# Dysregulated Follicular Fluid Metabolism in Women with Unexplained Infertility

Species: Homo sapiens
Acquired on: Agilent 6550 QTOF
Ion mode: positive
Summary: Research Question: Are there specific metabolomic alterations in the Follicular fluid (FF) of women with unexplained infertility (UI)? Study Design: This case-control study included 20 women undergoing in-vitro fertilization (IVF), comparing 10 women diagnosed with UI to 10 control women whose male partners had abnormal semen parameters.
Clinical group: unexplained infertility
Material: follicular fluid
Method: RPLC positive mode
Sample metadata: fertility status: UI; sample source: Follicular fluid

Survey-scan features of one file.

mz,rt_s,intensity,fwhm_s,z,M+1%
211.1306,37,3.7e2,16,-,-
285.0544,37,3.6e2,25,-,-
157.0498,38,9.8e2,21,-,-
199.0880,38,7.1e2,24,-,-
165.0159,38,5.7e2,18,-,-
258.9250,38,5.4e2,41,-,-
206.0976,38,5.4e2,24,-,-
145.0329,38,5.2e2,20,-,-
178.9905,38,4.7e2,20,-,-
117.0678,38,4.3e2,18,-,-
241.2118,38,3.4e2,35,-,-
594.5270,38,2.6e2,17,-,-
227.0130,42,5.8e2,41,-,-
201.1003,42,5.3e2,16,-,-
241.9517,42,4.1e2,23,-,-
199.0442,42,3.9e2,11,-,-
368.3836,42,3.3e2,33,-,-
215.9648,42,3.3e2,21,-,-
229.0621,43,6.1e2,34,-,-
234.0346,43,3.9e2,21,-,-
252.1048,43,3.9e2,39,-,-
301.9620,43,3.8e2,13,-,-
160.0148,43,3.4e2,30,-,-
300.8275,43,3.0e2,8,-,-
102.0635,43,2.8e2,14,-,-
120.0874,45,1.0e3,22,-,-
177.1236,45,5.0e2,33,-,-
542.5862,45,4.2e2,17,-,-
161.0929,45,3.2e2,16,-,-
120.0473,48,1.1e3,24,-,-
165.0616,48,6.6e2,25,-,-
166.0480,48,4.9e2,12,-,-
434.8547,48,4.2e2,19,-,-
248.0302,48,3.0e2,15,-,-
239.1973,48,2.6e2,15,-,-
102.1257,49,5.2e2,41,-,-
190.9883,49,4.3e2,18,-,-
225.0629,49,4.1e2,22,-,-
203.0447,50,5.0e2,22,-,-
223.0908,50,4.8e2,11,-,-
163.1099,50,4.0e2,12,-,-
136.9926,50,3.9e2,33,-,-
172.0917,50,2.9e2,21,-,-
207.1343,54,5.0e2,12,-,-
197.0266,55,8.2e2,11,-,-
128.0737,62,2.5e4,10,-,-
107.5423,62,2.4e4,10,-,-
143.9963,62,2.3e4,10,-,-
233.0756,62,1.7e4,10,-,-
184.0249,62,1.6e4,10,-,-
119.0474,62,1.6e4,18,-,-
198.0939,62,1.5e4,10,-,-
136.5632,62,1.2e4,11,-,-
171.0171,62,1.1e4,10,-,-
139.9855,62,9.9e3,10,-,-
236.0674,62,6.4e3,27,-,-
243.1039,62,5.1e3,10,-,-
256.8169,65,1.7e4,17,-,-
254.8195,65,1.3e4,17,-,-
187.0550,68,1.1e4,10,-,-
217.0648,68,1.0e4,10,-,-
365.1003,68,5.6e3,10,-,-
101.1051,68,2.5e3,30,-,-
175.1405,72,2.4e4,15,-,-
188.1723,72,2.3e4,15,1,11
191.0734,72,6.5e3,17,-,-
152.0228,72,6.5e3,18,-,-
171.1463,72,5.4e3,11,-,-
161.0155,72,5.4e3,24,-,-
178.0559,72,4.8e3,15,-,-
164.0268,72,4.2e3,23,-,-
149.0158,72,3.4e3,15,-,-
197.0981,72,3.3e3,24,-,-
132.9846,72,3.0e3,13,-,-
226.0411,72,2.7e3,17,-,-
341.0236,75,2.3e4,18,-,-
169.0553,75,2.1e4,15,-,-
227.1215,75,2.0e4,14,1,10
150.1097,75,2.0e4,15,-,-
156.0738,75,1.8e4,18,-,-
659.0595,75,1.8e4,11,-,-
291.0677,75,1.7e4,23,-,-
398.9813,75,1.6e4,18,-,-
110.0692,75,1.3e4,18,-,-
147.0740,75,1.3e4,27,-,-
145.1309,75,1.2e4,15,-,-
282.1153,75,1.0e4,11,-,-
400.9784,75,1.0e4,18,-,-
162.0476,75,9.9e3,15,-,-
343.0207,75,9.4e3,14,-,-
458.9365,75,8.3e3,18,-,-
133.0293,75,7.1e3,19,-,-
469.0333,75,5.9e3,19,-,-
157.1310,75,5.8e3,11,-,-
151.0456,75,5.3e3,15,-,-
143.1517,75,5.2e3,15,-,-
316.1320,75,5.2e3,14,-,-
161.1256,75,4.5e3,11,-,-
147.1103,75,4.4e3,27,-,-
189.1311,75,4.0e3,18,-,-
356.9970,75,3.8e3,24,-,-
408.0180,75,3.8e3,19,-,-
729.1119,75,3.7e3,11,-,-
551.1440,75,3.5e3,14,-,-
323.0808,75,3.5e3,11,-,-
106.0844,75,2.9e3,15,-,-
126.1255,75,2.8e3,23,-,-
300.1502,75,2.8e3,14,-,-
707.1295,75,2.6e3,11,-,-
342.0458,75,2.4e3,35,-,-
112.1106,75,1.8e3,39,-,-
218.1087,75,1.7e3,30,-,-
331.1068,75,1.6e3,19,-,-
463.0251,75,1.6e3,43,-,-
259.0760,75,1.4e3,18,-,-
251.0581,75,1.4e3,15,-,-
321.1262,78,1.2e4,16,-,-
271.1107,78,1.2e4,19,-,-
227.0763,78,1.0e4,19,-,-
129.0635,78,9.5e3,19,-,-
290.0705,78,9.3e3,14,-,-
185.1122,78,8.8e3,16,-,-
150.0556,78,7.7e3,23,-,-
258.1659,78,7.5e3,11,-,-
249.0570,78,6.8e3,23,-,-
329.1518,78,4.5e3,30,-,-
221.0913,78,4.3e3,19,-,-
294.1500,78,4.2e3,23,-,-
403.0621,78,4.1e3,23,-,-
157.0446,78,3.9e3,16,-,-
257.0961,78,3.5e3,26,-,-
211.0910,78,3.4e3,30,-,-
267.1164,78,3.2e3,35,-,-
213.0819,78,3.0e3,48,-,-
171.0605,78,2.8e3,39,-,-
289.2443,78,2.5e3,11,-,-
309.1253,78,2.3e3,23,-,-
281.0949,78,2.3e3,23,-,-
229.0643,78,2.3e3,14,-,-
339.1000,78,2.3e3,19,-,-
199.0546,78,2.2e3,14,-,-
192.1195,78,2.2e3,35,-,-
225.0713,78,2.0e3,23,-,-
255.1167,78,1.8e3,23,-,-
287.0931,78,1.8e3,23,-,-
199.0907,78,1.8e3,14,-,-
243.0801,78,1.6e3,27,-,-
285.1264,78,1.6e3,30,-,-
341.1146,78,1.5e3,26,-,-
297.1283,78,1.4e3,35,-,-
297.0898,78,1.1e3,16,-,-
216.1197,78,1.1e3,23,-,-
195.0724,78,1.0e3,30,-,-
222.1086,82,1.6e4,23,-,-
146.0896,82,1.6e4,20,-,-
123.0528,82,1.4e4,23,-,-
159.1093,82,1.1e4,27,-,-
160.0316,82,1.0e4,16,-,-
157.0798,82,8.2e3,20,-,-
276.1397,82,6.7e3,23,-,-
174.1459,82,6.3e3,27,-,-
255.0797,82,4.9e3,26,-,-
231.0808,82,4.7e3,35,-,-
335.0065,82,4.2e3,20,-,-
197.0755,82,4.2e3,26,-,-
186.1093,82,3.7e3,23,-,-
337.1197,82,3.6e3,20,-,-
293.0209,82,3.6e3,20,-,-
184.0920,82,3.1e3,20,-,-
154.0940,82,3.1e3,16,-,-
225.1065,82,2.6e3,30,-,-
347.0901,82,2.3e3,23,-,-
310.1245,82,2.3e3,23,-,-
241.0647,82,2.2e3,20,-,-
213.1061,82,2.0e3,27,-,-
165.0524,82,2.0e3,33,-,-
232.9830,82,1.9e3,19,-,-
215.1216,82,1.8e3,29,-,-
253.1004,82,1.7e3,30,-,-
221.0749,82,1.2e3,29,-,-
230.1350,82,1.0e3,16,-,-
447.0519,86,2.1e4,39,-,-
112.0741,86,1.3e4,27,1,8
160.1304,86,1.0e4,16,-,-
129.1001,86,1.0e4,36,-,-
144.0780,86,9.6e3,35,1,14
121.0375,86,4.4e3,30,-,-
124.0838,86,4.1e3,32,-,-
183.0610,86,3.9e3,26,-,-
104.0680,86,3.7e3,30,-,-
149.0577,86,3.6e3,26,-,-
102.0507,86,3.2e3,30,-,-
119.0686,86,2.8e3,27,-,-
169.0328,86,2.8e3,35,-,-
183.0960,86,2.5e3,38,-,-
132.0440,86,2.2e3,16,-,-
160.0717,86,1.7e3,47,-,-
403.0134,86,1.6e3,16,-,-
328.1344,86,1.5e3,19,-,-
360.1611,86,1.5e3,23,-,-
116.9979,86,1.5e3,25,-,-
144.9926,86,1.4e3,157,-,-
100.1102,86,1.3e3,19,-,-
205.0938,91,1.8e4,32,1,16
194.1141,91,9.7e3,87,-,-
177.0666,91,9.3e3,306,-,-
185.0628,91,9.1e3,218,-,-
188.0327,91,7.0e3,317,-,-
139.0703,91,6.2e3,29,-,-
164.9181,91,6.0e3,30,-,-
103.0371,91,4.2e3,19,-,-
148.9424,91,2.8e3,90,-,-
139.9857,91,2.8e3,232,-,-
127.0562,91,2.6e3,34,-,-
320.1926,91,2.2e3,16,-,-
197.0293,91,2.0e3,25,-,-
256.1116,91,2.0e3,29,-,-
362.1655,91,1.6e3,19,-,-
381.0307,91,1.6e3,25,-,-
343.0938,91,1.6e3,16,-,-
134.1140,91,1.5e3,32,-,-
136.9914,91,1.3e3,19,-,-
328.1714,91,1.1e3,23,-,-
150.9393,91,1.1e3,143,-,-
172.9533,91,1.1e3,56,-,-
289.0983,91,1.1e3,33,-,-
215.0561,91,9.8e2,47,-,-
102.0898,95,2.4e4,19,1,7
129.9915,95,1.8e4,339,-,-
135.0455,95,1.1e4,21,-,-
173.1257,95,7.6e3,25,-,-
203.1461,95,6.7e3,29,-,-
113.9619,95,6.6e3,335,-,-
142.0836,95,5.4e3,25,-,-
182.0759,95,4.3e3,62,-,-
292.0705,95,3.6e3,49,-,-
296.1311,95,3.4e3,23,-,-
160.0524,95,3.2e3,232,-,-
141.9561,95,3.1e3,206,-,-
172.0556,95,2.6e3,242,-,-
229.1377,95,2.3e3,25,-,-
199.9973,95,2.2e3,173,-,-
155.0778,95,2.1e3,34,-,-
178.0616,95,2.1e3,21,-,-
128.0216,95,2.0e3,199,-,-
209.0868,95,1.9e3,20,-,-
174.1177,95,1.8e3,34,-,-
179.0416,95,1.7e3,64,-,-
180.0613,95,1.7e3,72,-,-
169.9867,95,1.5e3,135,-,-
126.0902,95,1.3e3,55,-,-
155.9718,95,1.2e3,177,-,-
396.9978,95,8.7e2,21,-,-
133.9256,95,8.7e2,114,-,-
111.9820,95,8.6e2,104,-,-
141.0374,95,7.9e2,51,-,-
185.0272,95,7.7e2,34,-,-
130.0622,98,2.0e4,29,1,12
364.0542,98,1.8e4,64,1,20
336.0600,98,1.5e4,59,1,18
229.0938,98,1.0e4,25,1,26
130.9767,98,5.6e3,327,-,-
116.1050,98,4.6e3,64,-,-
448.0548,98,3.8e3,39,-,-
235.1154,98,3.1e3,47,-,-
386.0361,98,2.8e3,44,-,-
137.0656,98,2.8e3,20,-,-
156.0304,98,2.3e3,206,-,-
211.0152,98,2.2e3,95,-,-
183.1086,98,2.1e3,26,-,-
155.1144,98,2.1e3,29,-,-
253.0030,98,2.0e3,30,-,-
189.9683,98,2.0e3,99,-,-
199.1031,98,2.0e3,43,-,-
173.0471,98,1.8e3,38,-,-
318.0493,98,1.7e3,47,-,-
125.0681,98,1.7e3,54,-,-
156.0082,98,1.4e3,68,-,-
449.0518,98,1.3e3,41,-,-
142.9366,98,1.2e3,25,-,-
214.9683,98,1.2e3,95,-,-
187.0007,98,1.0e3,47,-,-
155.0371,98,1.0e3,43,-,-
183.1458,98,9.6e2,26,-,-
120.0440,98,9.4e2,68,-,-
233.1118,98,7.3e2,16,-,-
442.0964,102,1.3e4,60,1,18
169.0940,102,9.1e3,43,-,-
201.0696,102,6.8e3,114,-,-
200.0341,102,1.5e3,60,-,-
189.0330,102,1.3e3,129,-,-
189.1456,102,1.2e3,18,-,-
159.9686,102,1.1e3,154,-,-
196.0927,102,1.0e3,38,-,-
124.1102,102,9.3e2,43,-,-
182.9823,102,8.9e2,140,-,-
140.0663,107,7.6e3,27,-,-
189.9884,107,1.7e3,184,-,-
194.9623,107,1.6e3,30,-,-
235.1615,111,7.6e3,14,-,-
119.0261,111,4.9e3,234,-,-
171.0171,111,2.1e3,207,-,-
255.0437,111,1.9e3,192,-,-
191.9656,111,1.0e3,126,-,-
129.0196,116,3.0e3,238,-,-
119.5662,116,1.5e3,56,-,-
196.0607,116,1.0e3,18,-,-
238.0292,116,9.6e2,110,-,-
274.9793,116,8.2e2,142,-,-
240.0249,116,7.7e2,23,-,-
245.2192,116,5.4e2,18,-,-
280.0877,120,7.0e3,22,-,-
184.0704,120,5.2e3,26,-,-
157.0144,120,2.2e3,232,-,-
141.9809,120,1.2e3,173,-,-
133.9836,120,6.3e2,27,-,-
369.3460,120,6.2e2,122,-,-
139.0595,125,6.9e3,48,-,-
202.0489,125,4.5e3,47,-,-
188.1249,125,3.5e3,35,-,-
136.5632,125,2.9e3,210,-,-
257.0401,125,2.4e3,173,-,-
190.0697,125,2.0e3,86,-,-
346.9931,125,9.2e2,17,-,-
299.1488,125,6.0e2,61,-,-
216.1561,125,5.6e2,30,-,-
142.1200,129,6.3e3,35,-,-
197.0022,129,5.8e3,216,-,-
236.1448,129,5.6e3,30,1,22
107.5423,129,5.4e3,226,-,-
186.0589,129,4.5e3,105,-,-
172.0035,129,2.5e3,146,-,-
170.0890,129,2.5e3,52,-,-
209.1223,129,2.0e3,65,-,-
349.1916,129,1.6e3,44,-,-
116.9945,129,1.2e3,131,-,-
189.1259,129,1.1e3,48,-,-
157.0497,129,9.4e2,43,-,-
382.0664,129,8.7e2,39,-,-
456.1120,129,7.8e2,38,-,-
362.1673,129,7.6e2,38,-,-
220.1144,129,7.6e2,52,-,-
540.1315,129,7.4e2,29,-,-
221.0811,129,7.0e2,34,-,-
198.0929,129,6.4e2,111,-,-
200.9958,129,6.0e2,52,-,-
127.5549,133,1.0e4,230,-,-
245.1246,133,8.5e3,70,1,25
202.1125,133,3.1e3,21,-,-
191.9960,133,3.0e3,72,-,-
151.0803,133,2.8e3,124,-,-
158.0778,133,2.4e3,48,-,-
211.0828,133,2.2e3,29,-,-
193.9926,133,2.0e3,68,-,-
170.1148,133,1.8e3,25,-,-
217.0179,133,1.8e3,114,-,-
129.0525,133,1.1e3,141,-,-
152.1129,133,1.1e3,52,-,-
178.0825,133,9.2e2,52,-,-
278.1475,133,8.5e2,38,-,-
108.0426,137,7.1e3,43,-,-
115.0048,137,6.9e3,274,-,-
453.1372,137,3.7e3,42,1,29
133.1311,137,3.4e3,29,-,-
187.0614,137,2.9e3,150,-,-
115.0722,137,2.2e3,91,-,-
121.0372,137,1.9e3,47,-,-
127.0832,137,1.6e3,87,-,-
256.2593,137,1.3e3,123,-,-
316.2299,137,1.3e3,156,-,-
199.1384,137,1.2e3,30,-,-
157.0973,137,1.2e3,47,-,-
150.0884,137,1.2e3,65,-,-
114.9818,137,1.1e3,177,-,-
168.1019,137,9.6e2,62,-,-
251.0969,137,9.5e2,43,-,-
381.0809,137,9.4e2,86,-,-
159.0417,137,9.0e2,114,-,-
158.0182,137,7.6e2,116,-,-
192.9264,137,7.2e2,39,-,-
274.1234,137,5.6e2,35,-,-
143.0791,142,1.2e4,34,-,-
189.1564,142,4.3e3,34,-,-
193.0085,142,3.4e3,216,-,-
135.0504,142,2.7e3,73,-,-
149.0669,142,2.4e3,52,-,-
128.0642,142,2.3e3,26,-,-
149.1265,142,1.7e3,30,-,-
290.1550,142,1.6e3,42,-,-
193.0819,142,1.5e3,138,-,-
304.0514,142,1.4e3,74,-,-
133.0620,142,1.3e3,82,-,-
133.9676,142,1.1e3,68,-,-
216.1202,142,1.0e3,78,-,-
243.1150,142,1.0e3,80,-,-
190.0447,142,1.0e3,38,-,-
263.1250,142,8.7e2,35,-,-
100.0514,142,8.2e2,100,-,-
520.5021,142,7.1e2,26,-,-
154.0476,146,2.2e4,38,1,10
